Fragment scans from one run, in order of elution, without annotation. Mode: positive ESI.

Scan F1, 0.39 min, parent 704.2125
idx	m/z (Th)	RA
1	163.0597	11
2	325.1123	4
3	362.0962	26
4	365.1049	100
5	366.1089	6

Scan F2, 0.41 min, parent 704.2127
idx	m/z (Th)	RA
1	145.0493	4
2	163.0599	11
3	325.1134	4
4	353.0909	5
5	362.0970	28
6	365.1052	100
7	366.1086	7

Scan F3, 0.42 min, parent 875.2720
idx	m/z (Th)	RA
1	353.0916	4
2	362.0967	100
3	363.1003	8
4	533.1533	10
5	533.6552	5

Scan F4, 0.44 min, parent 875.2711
idx	m/z (Th)	RA
1	362.0965	100
2	363.0996	9
3	533.1563	13

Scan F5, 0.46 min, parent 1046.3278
idx	m/z (Th)	RA
1	163.0580	4
2	325.1139	6
3	362.0966	100
4	363.0972	8
5	365.1041	14
6	533.1517	45
7	533.6561	21
8	534.1565	4

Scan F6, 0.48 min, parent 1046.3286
idx	m/z (Th)	RA
1	325.1147	6
2	362.0966	100
3	363.0984	9
4	365.1040	16
5	533.1547	45
6	533.6542	16
7	534.1555	8

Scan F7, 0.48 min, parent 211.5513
idx	m/z (Th)	RA
1	90.9470	8
2	97.0288	14
3	98.9753	100
4	101.0065	15
5	105.0370	8
6	110.0111	7
7	110.9733	20
8	112.9675	7
9	112.9916	11
10	116.9849	21
11	119.0139	10
12	123.0192	9
13	124.9910	11
14	128.9879	19
15	135.0342	7
16	140.9928	8
17	141.0305	7
18	153.0056	11
19	154.0038	8
20	158.9945	19
21	159.0157	8
22	161.0121	16
23	161.9614	8
24	165.0440	8
25	170.9969	11
26	179.0226	9
27	181.0044	13
28	191.0214	10

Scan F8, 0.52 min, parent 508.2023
idx	m/z (Th)	RA
1	120.0802	100
2	121.0818	12
3	145.0501	5
4	149.0652	7
5	166.0852	66
6	167.0894	9
7	204.0840	4
8	331.0981	4
9	365.1054	24

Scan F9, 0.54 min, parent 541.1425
idx	m/z (Th)	RA
1	91.0421	10
2	127.0359	16
3	145.0482	16
4	168.0671	10
5	190.0185	9
6	198.9632	11
7	199.0275	12
8	216.9794	9
9	234.9888	26
10	258.9901	9
11	261.0254	11
12	277.0005	100
13	278.0052	26
14	280.0538	11
15	280.9888	11
16	288.9966	19
17	295.0164	25
18	300.9986	14
19	307.0083	16
20	337.0255	29
21	349.0878	9
22	365.0971	15
23	370.0793	23
24	379.0291	54
25	395.0395	11
26	397.0433	32
27	399.0428	10
28	415.0502	13

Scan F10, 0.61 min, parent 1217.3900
idx	m/z (Th)	RA
1	163.0585	6
2	204.0849	5
3	325.1088	6
4	343.1261	10
5	360.1483	5
6	362.0967	100
7	363.0966	16
8	365.1045	16
9	366.1392	7
10	533.1548	84
11	533.6603	34
12	534.1553	11
13	704.2098	8
14	704.7278	4
15	876.2994	6

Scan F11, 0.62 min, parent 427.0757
idx	m/z (Th)	RA
1	98.9716	7
2	124.9871	12
3	143.0072	9
4	158.9953	12
5	165.0051	8
6	170.9945	34
7	177.0058	38
8	186.0120	10
9	186.0762	8
10	189.0017	9
11	195.0182	7
12	201.0073	22
13	203.0218	11
14	204.0846	8
15	207.0163	14
16	208.0332	7
17	209.0446	10
18	213.0037	7
19	219.0166	25
20	225.0126	7
21	237.0291	22
22	261.0281	62
23	262.0312	7
24	279.0383	100
25	280.0407	14
26	321.0515	10
27	322.0636	8
28	362.0968	12

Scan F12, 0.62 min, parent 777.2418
idx	m/z (Th)	RA
1	277.0011	12
2	295.0162	4
3	337.0262	7
4	353.0920	7
5	362.0956	55
6	363.1006	4
7	365.1029	8
8	379.0359	4
9	397.0477	8
10	433.0145	22
11	434.0189	5
12	435.0164	8
13	435.1259	100
14	436.1328	9

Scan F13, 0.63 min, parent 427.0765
idx	m/z (Th)	RA
1	97.0276	6
2	124.9910	6
3	137.0578	5
4	138.0941	5
5	152.9820	7
6	158.9950	4
7	160.9596	6
8	161.0115	5
9	170.9986	9
10	177.0087	20
11	189.0051	8
12	191.0418	5
13	194.9949	7
14	195.0202	9
15	196.0037	5
16	200.0415	5
17	207.0167	9
18	213.0135	11
19	219.0181	9
20	225.0322	5
21	237.0272	9
22	243.0105	4
23	261.0267	62
24	272.0695	5
25	279.0380	100
26	293.0675	5
27	297.0497	7
28	427.0806	7

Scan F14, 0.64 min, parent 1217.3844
idx	m/z (Th)	RA
1	163.0582	6
2	325.1136	7
3	343.1255	9
4	360.1506	6
5	362.0963	100
6	363.0942	11
7	365.1041	24
8	366.1125	4
9	366.1396	8
10	533.1528	74
11	533.6553	27
12	534.1539	16
13	704.2237	9
14	705.2083	7
15	876.2856	12

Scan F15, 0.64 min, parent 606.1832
idx	m/z (Th)	RA
1	158.9918	6
2	167.0321	9
3	170.9925	7
4	191.0370	19
5	200.0478	16
6	204.0862	6
7	207.0234	8
8	225.0276	7
9	263.0565	17
10	264.0632	18
11	272.0644	23
12	273.0760	10
13	279.0374	12
14	281.0676	10
15	321.0430	8
16	344.0916	8
17	345.0930	9
18	353.0884	38
19	354.0932	9
20	355.1026	7
21	362.0935	100
22	362.2315	7
23	364.0876	8
24	365.1021	11
25	420.0557	8
26	435.1279	33
27	436.1186	13
28	504.1800	7

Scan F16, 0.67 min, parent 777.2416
idx	m/z (Th)	RA
1	241.9864	5
2	243.0074	5
3	264.0721	10
4	270.9907	6
5	271.9714	5
6	277.0025	21
7	321.0574	9
8	329.0570	6
9	337.0182	12
10	345.0921	12
11	353.0884	13
12	362.0961	63
13	363.0965	7
14	364.1175	5
15	365.1016	11
16	373.0893	6
17	387.0395	5
18	389.0510	5
19	397.0426	19
20	433.0217	46
21	434.0298	5
22	435.0201	16
23	435.1248	100
24	437.0257	7
25	437.1372	8
26	509.1671	6
27	560.1258	6
28	579.0964	5

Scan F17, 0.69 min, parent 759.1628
idx	m/z (Th)	RA
1	207.9554	6
2	219.0198	6
3	261.0278	39
4	273.0327	11
5	279.0403	71
6	280.0427	7
7	283.0250	6
8	290.9377	6
9	291.0344	14
10	321.0504	100
11	322.0456	6
12	336.0485	7
13	362.1049	6
14	365.1046	10
15	393.0680	18
16	394.0808	6
17	400.0310	6
18	417.0508	41
19	419.0494	20
20	435.0609	44
21	436.0605	14
22	437.0508	10
23	441.0905	15
24	445.2444	9
25	483.1032	90
26	484.1073	39
27	603.1446	54
28	604.1489	16

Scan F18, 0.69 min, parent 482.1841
idx	m/z (Th)	RA
1	140.0677	100
2	145.0550	5
3	174.9871	6
4	176.9723	7
5	187.0301	5
6	189.0104	11
7	189.0372	6
8	200.0439	5
9	205.0230	5
10	207.0256	11
11	213.0108	8
12	219.0143	6
13	247.0317	5
14	255.0486	5
15	260.0034	4
16	262.0262	5
17	264.9965	9
18	266.0004	4
19	266.9995	5
20	279.0517	5
21	285.0017	6
22	295.0916	5
23	309.1452	7
24	321.0447	4
25	329.0327	5
26	349.0696	5
27	373.0699	4

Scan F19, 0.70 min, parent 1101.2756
idx	m/z (Th)	RA
1	279.0391	8
2	321.0435	10
3	322.0690	8
4	325.1189	4
5	342.0133	5
6	362.0958	7
7	365.1047	15
8	417.0427	24
9	419.0443	11
10	432.0892	4
11	435.0609	29
12	436.0610	9
13	478.1145	5
14	483.0968	30
15	484.1143	5
16	508.7277	5
17	543.1303	5
18	551.1390	5
19	592.1983	5
20	603.1467	100
21	604.1539	21
22	607.2075	5
23	663.1595	12
24	723.1876	21
25	727.0480	4
26	759.1571	72
27	760.1800	17
28	761.1588	19

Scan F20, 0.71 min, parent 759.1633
idx	m/z (Th)	RA
1	191.0385	7
2	256.9517	8
3	261.0274	46
4	279.0365	59
5	279.0743	18
6	305.0557	7
7	321.0515	100
8	322.0469	16
9	344.0817	8
10	349.0684	8
11	359.0146	7
12	362.0984	8
13	365.1042	10
14	366.0953	8
15	372.0637	9
16	393.0669	21
17	417.0424	56
18	418.0633	10
19	419.0471	30
20	435.0546	55
21	436.0548	8
22	437.0541	32
23	479.5406	7
24	483.0992	95
25	484.1103	28
26	504.9771	7
27	603.1426	43
28	604.1449	29

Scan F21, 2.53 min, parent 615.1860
idx	m/z (Th)	RA
1	301.0761	18
2	337.1038	100
3	338.1089	24
4	442.9895	4
5	490.9968	4
6	496.1238	5

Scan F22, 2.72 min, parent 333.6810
idx	m/z (Th)	RA
1	105.0335	33
2	106.0383	5
3	110.0734	6
4	136.0872	5
5	149.0599	100
6	149.1105	5
7	159.1164	6
8	162.0669	5
9	167.0208	6
10	175.0357	5
11	190.0593	10
12	207.0855	19
13	211.0707	5
14	212.9609	5
15	218.0522	5
16	222.9460	5
17	224.8739	5
18	227.9104	5
19	235.0168	4
20	235.0959	5
21	252.1078	7
22	255.9420	7
23	276.1551	8
24	286.1242	5
25	293.1587	5
26	303.1537	5
27	321.0129	5
28	331.1504	6

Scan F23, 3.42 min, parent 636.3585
idx	m/z (Th)	RA
1	110.0713	59
2	181.0975	26
3	183.1490	53
4	205.1184	41
5	208.1072	53
6	209.0917	40
7	211.1427	26
8	224.1115	18
9	252.1078	54
10	294.1817	80
11	298.1741	18
12	322.1752	46
13	334.1854	30
14	363.2073	35
15	379.1721	23
16	392.2296	26
17	393.2141	50
18	415.2561	20
19	420.2295	100
20	420.7288	39
21	421.2294	26
22	448.2290	80
23	468.7533	21
24	560.3522	22
25	588.3481	62
26	589.3512	23
27	627.3499	31
28	632.3639	20

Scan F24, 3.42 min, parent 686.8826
idx	m/z (Th)	RA
1	119.0824	71
2	183.1506	76
3	184.1510	11
4	195.0768	73
5	202.1163	17
6	211.1442	61
7	212.1007	17
8	230.1134	100
9	252.1082	27
10	265.1277	12
11	282.1814	29
12	283.1845	16
13	308.1858	13
14	334.1862	12
15	365.2028	59
16	365.7079	19
17	379.1702	22
18	413.7256	33
19	414.2249	15
20	415.2535	24
21	448.2279	40
22	478.3028	19
23	519.2648	15
24	529.2961	14
25	572.3252	32
26	572.8391	23
27	615.3622	23
28	666.3718	20

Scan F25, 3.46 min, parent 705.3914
idx	m/z (Th)	RA
1	112.1058	6
2	117.0712	6
3	157.1077	17
4	183.1482	25
5	207.1108	10
6	226.1486	6
7	227.0995	6
8	229.1536	100
9	230.1592	10
10	237.0910	6
11	354.4137	8
12	408.9323	7
13	410.7113	7
14	417.0179	6
15	419.7114	7
16	431.7918	9
17	444.5021	6
18	451.0193	6
19	494.2159	6
20	508.8400	8
21	512.9855	7
22	543.9100	7
23	578.2422	6
24	579.0203	6
25	610.0156	6
26	679.7415	9
27	683.8400	7
28	685.9677	6

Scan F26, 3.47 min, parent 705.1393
idx	m/z (Th)	RA
1	86.0923	6
2	129.1018	12
3	136.0093	6
4	157.1185	6
5	226.1199	7
6	229.1523	100
7	230.1570	9
8	237.1290	7
9	244.0928	6
10	286.1031	8
11	326.1767	7
12	341.0301	6
13	410.1581	7
14	419.1769	6
15	431.2957	7
16	498.8895	6
17	507.3095	6
18	519.5840	7
19	533.4637	6
20	588.3490	11
21	602.0109	7
22	622.0295	7
23	631.7023	6
24	644.0066	10
25	644.6822	6
26	649.7417	6
27	651.4051	7
28	692.3736	6

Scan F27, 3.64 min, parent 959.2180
idx	m/z (Th)	RA
1	183.1507	23
2	189.1211	8
3	211.1429	5
4	217.0806	8
5	286.1765	100
6	287.1833	15
7	337.1037	7
8	385.2444	9
9	623.0264	4
10	801.3787	5
11	858.3959	10
12	858.9122	8
13	955.7572	6

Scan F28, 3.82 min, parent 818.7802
idx	m/z (Th)	RA
1	169.1358	26
2	171.1486	44
3	183.1507	12
4	198.1216	28
5	199.1436	100
6	200.1446	23
7	211.1433	17
8	215.1358	11
9	226.1181	78
10	227.1021	32
11	296.1966	12
12	310.2101	23
13	312.2291	31
14	340.1879	15
15	409.2816	11
16	422.2449	15
17	452.2152	14
18	565.2994	14
19	600.2712	16
20	603.3575	12
21	649.3431	27
22	649.6769	19
23	650.3419	27
24	715.0385	14
25	741.4344	11
26	752.4092	13
27	752.7370	38
28	753.0630	14

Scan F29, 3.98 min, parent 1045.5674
idx	m/z (Th)	RA
1	169.1340	27
2	197.1285	44
3	205.1178	29
4	211.1395	27
5	226.0818	34
6	230.1117	37
7	243.1089	88
8	280.1668	39
9	298.1745	45
10	372.1494	100
11	426.2314	79
12	448.2316	29
13	485.2390	59
14	572.3304	65
15	572.8297	32
16	577.3051	28
17	598.3145	56
18	644.8373	58
19	645.3370	31
20	729.4070	31
21	782.9084	31
22	783.4092	30
23	785.4490	59
24	862.4802	52
25	863.4791	30
26	939.5332	28
27	995.5203	29
28	996.0247	32

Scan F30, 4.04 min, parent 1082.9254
idx	m/z (Th)	RA
1	169.1298	44
2	205.1168	32
3	211.1422	40
4	356.1934	35
5	415.2530	42
6	426.2334	42
7	448.2307	41
8	485.2376	75
9	572.3295	83
10	572.8259	46
11	598.3186	55
12	701.3750	41
13	711.4024	50
14	729.4042	53
15	740.3679	36
16	743.9121	33
17	757.9216	35
18	758.4194	52
19	784.9414	66
20	785.4408	66
21	839.4476	34
22	862.4791	100
23	863.4816	60
24	933.5138	39
25	939.5416	38
26	1043.0544	40
27	1053.0654	40
28	1082.9214	41

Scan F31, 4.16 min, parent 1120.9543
idx	m/z (Th)	RA
1	169.1311	59
2	199.1816	59
3	243.1081	57
4	341.2234	41
5	365.2029	40
6	372.1556	54
7	408.2231	50
8	415.2522	51
9	426.2373	69
10	464.2208	44
11	485.2389	44
12	572.8192	39
13	598.3220	56
14	711.3949	50
15	729.3984	71
16	730.4048	43
17	784.9470	87
18	785.4490	77
19	814.9540	62
20	824.4844	59
21	862.4788	100
22	863.4781	40
23	895.9977	54
24	896.4885	64
25	934.5106	40
26	1052.5923	44
27	1109.1130	56
28	1120.9578	81

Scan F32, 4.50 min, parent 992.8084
idx	m/z (Th)	RA
1	136.0745	82
2	169.1334	99
3	183.1492	84
4	197.1276	83
5	205.1184	67
6	211.1451	44
7	230.1153	44
8	280.1655	100
9	282.1829	37
10	298.1765	53
11	325.1869	66
12	396.2216	43
13	415.2507	37
14	426.2339	67
15	448.2303	60
16	495.2946	41
17	509.3064	44
18	572.3298	50
19	572.8255	38
20	603.3495	46
21	603.8502	46
22	608.3754	45
23	622.3874	53
24	721.4654	80
25	729.4022	71
26	834.5390	43
27	862.4807	67
28	933.5032	38

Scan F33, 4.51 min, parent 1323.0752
idx	m/z (Th)	RA
1	169.1321	24
2	197.1282	53
3	296.2033	12
4	299.1681	10
5	325.1872	26
6	379.1699	12
7	396.2266	33
8	412.2551	11
9	424.2553	27
10	467.2960	11
11	495.2938	29
12	496.2903	13
13	496.3214	11
14	509.3105	13
15	529.2963	14
16	608.3724	32
17	609.3734	13
18	666.3588	18
19	721.4675	25
20	722.4623	13
21	735.4777	12
22	834.5358	10
23	835.5529	11
24	862.4800	16
25	863.4734	11
26	1144.6409	13
27	1318.0688	13
28	1323.0867	100

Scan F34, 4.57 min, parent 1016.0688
idx	m/z (Th)	RA
1	136.0751	24
2	143.1175	35
3	169.1343	70
4	183.1489	57
5	197.1292	74
6	205.1198	36
7	211.1428	36
8	252.1094	23
9	268.1675	42
10	280.1651	21
11	282.1795	38
12	298.1753	21
13	325.1861	100
14	396.2239	42
15	408.2270	22
16	415.2563	25
17	426.2351	27
18	448.2305	19
19	509.3076	34
20	566.3260	25
21	572.3297	32
22	589.2997	18
23	729.4008	24
24	784.9382	21
25	785.4470	18
26	862.4819	44
27	863.4790	23
28	933.5223	19

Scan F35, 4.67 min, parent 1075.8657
idx	m/z (Th)	RA
1	110.0746	8
2	157.1346	8
3	169.1319	9
4	183.1476	26
5	200.1367	10
6	205.1137	11
7	211.1478	16
8	213.1593	13
9	215.1385	100
10	226.1189	12
11	226.1395	10
12	310.2120	11
13	326.1797	9
14	345.1776	10
15	354.1752	11
16	378.2085	20
17	423.3036	12
18	448.2281	8
19	453.2424	13
20	485.2331	8
21	552.3243	8
22	682.8657	9
23	776.4720	9
24	781.4479	9
25	784.9598	11
26	921.8248	10
27	937.5605	9
28	1068.5370	8

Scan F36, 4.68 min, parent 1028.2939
idx	m/z (Th)	RA
1	183.1534	38
2	205.1164	27
3	211.1425	24
4	226.1188	100
5	226.1526	30
6	230.1152	25
7	243.1450	34
8	280.1659	22
9	282.1817	27
10	323.1744	37
11	354.1784	73
12	396.2236	23
13	426.2352	34
14	453.2471	42
15	552.3138	23
16	572.3287	33
17	572.8356	25
18	604.3364	28
19	648.4405	23
20	740.3710	23
21	744.7548	26
22	784.9525	26
23	862.4702	33
24	889.5269	69
25	890.0235	73
26	890.5227	28
27	905.4868	23
28	906.4847	28

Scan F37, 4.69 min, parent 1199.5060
idx	m/z (Th)	RA
1	157.1349	34
2	169.1304	41
3	183.1498	62
4	185.1278	38
5	197.1266	56
6	205.1194	32
7	211.1424	51
8	226.1165	86
9	226.1545	41
10	280.1629	46
11	282.1827	47
12	298.1738	56
13	323.1735	100
14	354.1761	79
15	396.2206	37
16	415.2524	35
17	426.2371	60
18	448.2331	41
19	453.2492	73
20	552.3156	33
21	572.3280	69
22	572.8249	37
23	784.9521	45
24	862.4700	56
25	889.5240	41
26	905.4896	31
27	1143.6455	79
28	1144.6588	68

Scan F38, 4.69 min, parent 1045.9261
idx	m/z (Th)	RA
1	183.1510	26
2	185.1245	34
3	197.1290	33
4	198.1240	31
5	205.1167	37
6	211.1438	58
7	226.1185	100
8	243.1465	32
9	268.1651	25
10	280.1627	23
11	282.1795	36
12	298.2112	25
13	323.1703	49
14	354.1739	73
15	448.2288	27
16	453.2436	51
17	572.3221	37
18	578.3077	24
19	604.3241	31
20	620.3746	23
21	812.4448	27
22	862.4793	33
23	873.5487	35
24	874.5567	23
25	876.5123	25
26	889.5197	28
27	890.0262	29
28	905.4794	26

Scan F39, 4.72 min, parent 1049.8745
idx	m/z (Th)	RA
1	115.0884	18
2	169.1331	29
3	183.1490	71
4	185.1270	52
5	211.1433	51
6	226.1185	100
7	226.1545	19
8	243.1434	18
9	323.1688	28
10	354.1754	92
11	397.2254	18
12	438.3045	19
13	448.2309	30
14	453.2448	32
15	572.3254	23
16	648.4460	19
17	729.4048	19
18	784.4503	21
19	862.4803	28
20	863.4753	21
21	873.5535	18
22	889.5289	27
23	890.0193	29
24	890.5312	22
25	906.4900	18
26	933.5079	26
27	1038.1190	29
28	1038.6306	20

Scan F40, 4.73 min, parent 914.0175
idx	m/z (Th)	RA
1	86.0970	27
2	101.0697	36
3	136.0742	36
4	157.1339	28
5	159.0922	22
6	169.1315	32
7	183.1485	49
8	185.1292	52
9	198.1238	21
10	205.1195	28
11	212.1414	21
12	226.1184	100
13	226.1552	32
14	233.1277	28
15	243.1451	20
16	252.1077	26
17	280.1632	33
18	298.2131	28
19	323.1688	69
20	325.1869	27
21	354.1764	73
22	453.2445	46
23	509.3450	21
24	604.3289	28
25	604.8303	22
26	620.3806	24
27	648.4391	26
28	873.5464	21

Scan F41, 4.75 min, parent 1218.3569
idx	m/z (Th)	RA
1	169.1330	48
2	183.1500	62
3	185.1294	82
4	197.1284	51
5	205.1173	35
6	226.1178	71
7	280.1656	53
8	282.1880	29
9	298.1757	50
10	298.2093	84
11	323.1714	64
12	354.1791	45
13	396.2198	28
14	408.2238	29
15	426.2348	50
16	448.2281	40
17	572.3281	46
18	572.8299	32
19	620.3760	31
20	729.4040	30
21	784.9407	68
22	785.4475	53
23	862.4855	62
24	889.5258	29
25	905.4869	40
26	1143.6455	100
27	1144.6528	72
28	1145.6594	28

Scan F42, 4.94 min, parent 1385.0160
idx	m/z (Th)	RA
1	198.1228	17
2	211.1424	14
3	226.1176	60
4	230.1144	10
5	323.1680	12
6	327.1671	8
7	345.1761	100
8	346.1862	23
9	408.2551	14
10	409.2624	8
11	436.2519	29
12	437.2674	9
13	452.2906	7
14	453.2940	8
15	465.2231	10
16	471.2491	7
17	555.3093	15
18	556.3171	8
19	572.8358	9
20	624.3757	10
21	661.3735	8
22	663.4659	8
23	697.3751	11
24	780.4103	9
25	781.4149	9
26	1189.6542	7
27	1190.4243	8
28	1201.9974	8

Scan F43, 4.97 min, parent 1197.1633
idx	m/z (Th)	RA
1	136.0723	15
2	169.1338	20
3	183.1490	18
4	185.1627	15
5	211.1472	21
6	226.1187	100
7	227.1215	15
8	230.1195	15
9	257.1202	15
10	309.1540	22
11	323.1693	35
12	327.1671	23
13	339.2050	21
14	345.1763	38
15	422.2336	22
16	436.2559	38
17	437.2569	16
18	440.2528	23
19	441.2458	16
20	507.2171	15
21	511.2854	25
22	598.2997	17
23	624.3766	15
24	687.3777	90
25	687.8817	44
26	688.3860	20
27	697.3694	15
28	1190.1572	18

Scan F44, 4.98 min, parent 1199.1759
idx	m/z (Th)	RA
1	129.0991	15
2	183.1466	32
3	198.1265	20
4	211.1430	49
5	226.1182	100
6	226.1522	16
7	244.1644	20
8	323.1721	33
9	327.1646	27
10	359.2015	15
11	436.2524	79
12	469.2743	18
13	470.2466	26
14	511.2822	24
15	598.2966	17
16	624.3748	28
17	687.3779	67
18	687.8751	45
19	688.3805	37
20	697.3647	17
21	834.5062	16
22	887.4697	16
23	893.9854	16
24	905.4783	18
25	946.5414	19
26	1059.6277	27
27	1190.1783	23
28	1190.6704	17

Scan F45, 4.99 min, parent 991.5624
idx	m/z (Th)	RA
1	110.0725	16
2	169.1339	11
3	183.1490	44
4	197.1301	19
5	198.1235	28
6	211.1442	37
7	226.1184	100
8	226.1545	13
9	227.1201	20
10	245.1279	10
11	309.1530	13
12	323.1667	27
13	327.1657	16
14	354.1740	16
15	367.2350	13
16	422.2417	11
17	436.2591	28
18	440.2514	10
19	453.2466	13
20	470.2401	12
21	507.2214	13
22	511.2860	20
23	533.3039	10
24	598.2986	10
25	624.3761	17
26	625.3677	12
27	640.3730	17
28	729.3985	11

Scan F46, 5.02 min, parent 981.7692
idx	m/z (Th)	RA
1	101.0703	12
2	129.1017	22
3	169.1325	18
4	183.1478	71
5	197.1294	14
6	198.1274	13
7	211.1438	39
8	226.1172	100
9	226.1556	21
10	242.1479	15
11	245.1279	17
12	280.1651	12
13	298.1727	12
14	309.1544	12
15	323.1703	33
16	327.1645	16
17	354.1745	28
18	436.2542	42
19	440.2484	13
20	453.2496	15
21	470.2465	14
22	511.2859	22
23	533.3090	13
24	598.3074	16
25	624.3675	29
26	697.3643	13
27	729.4010	12
28	905.4800	14

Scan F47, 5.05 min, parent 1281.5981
idx	m/z (Th)	RA
1	101.0696	15
2	129.1006	15
3	136.0775	14
4	183.1482	40
5	198.1246	14
6	211.1449	39
7	226.1180	100
8	227.1191	19
9	309.1578	14
10	323.1704	30
11	327.1666	16
12	339.1980	17
13	408.2523	17
14	436.2534	62
15	470.2409	18
16	511.2842	30
17	598.3027	21
18	624.3683	35
19	640.3806	22
20	862.4813	14
21	946.5364	14
22	1059.6139	20
23	1143.6486	15
24	1279.6138	16
25	1279.8164	15
26	1279.8773	18
27	1280.0001	26
28	1280.0770	18

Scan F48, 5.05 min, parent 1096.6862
idx	m/z (Th)	RA
1	169.1314	19
2	183.1496	72
3	197.1284	14
4	198.1244	23
5	199.1440	12
6	211.1457	51
7	226.1184	100
8	226.1548	13
9	227.1205	21
10	309.1561	16
11	323.1702	26
12	327.1668	17
13	354.1790	33
14	422.2415	12
15	426.2288	14
16	436.2547	41
17	440.2501	15
18	453.2463	35
19	470.2430	21
20	511.2898	28
21	552.3167	23
22	598.3054	22
23	624.3720	31
24	640.3789	18
25	697.3646	18
26	862.4766	16
27	946.5389	13
28	1059.6123	22

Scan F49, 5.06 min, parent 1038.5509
idx	m/z (Th)	RA
1	101.0692	10
2	115.0865	10
3	169.0965	12
4	169.1318	14
5	183.1491	41
6	198.1233	14
7	211.1432	43
8	217.1317	12
9	226.1187	100
10	226.1525	12
11	227.1212	11
12	233.1255	11
13	245.1282	11
14	268.1631	11
15	282.1816	12
16	323.1722	14
17	325.1875	11
18	327.1690	11
19	339.2019	10
20	340.1600	12
21	354.1779	14
22	436.2546	22
23	452.2809	10
24	453.2426	16
25	470.2395	13
26	507.2312	10
27	566.3297	12
28	624.3666	20

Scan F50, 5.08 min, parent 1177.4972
idx	m/z (Th)	RA
1	86.0957	12
2	183.1490	29
3	198.1215	15
4	211.1449	30
5	226.1196	100
6	227.1212	11
7	268.1319	12
8	323.1718	29
9	327.1692	19
10	341.1795	57
11	342.1837	11
12	388.1649	12
13	436.2548	23
14	437.2585	11
15	466.2423	12
16	507.2281	12
17	511.2827	22
18	512.2870	11
19	598.3203	13
20	599.3098	12
21	624.3724	14
22	697.3661	13
23	719.3860	12
24	905.4827	23
25	906.4916	18
26	946.5357	14
27	1059.6204	27
28	1060.6152	14

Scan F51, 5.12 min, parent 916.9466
idx	m/z (Th)	RA
1	110.0714	19
2	115.0866	12
3	169.1343	16
4	183.1492	44
5	197.1285	14
6	198.1236	18
7	211.1442	43
8	217.1335	12
9	226.1189	100
10	226.1544	15
11	309.1530	11
12	323.1718	31
13	325.1858	12
14	327.1664	15
15	339.2014	12
16	354.1765	27
17	408.2573	11
18	436.2545	26
19	444.2409	15
20	507.2257	18
21	511.2905	16
22	598.3015	15
23	624.3711	25
24	626.3799	13
25	640.3745	32
26	640.8809	18
27	697.3678	15
28	753.4460	14

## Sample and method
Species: Homo sapiens
Mass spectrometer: maXis
Extract: methanol-water (4:1)
Clinical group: healthy
Method: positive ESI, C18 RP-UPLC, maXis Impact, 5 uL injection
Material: breast milk
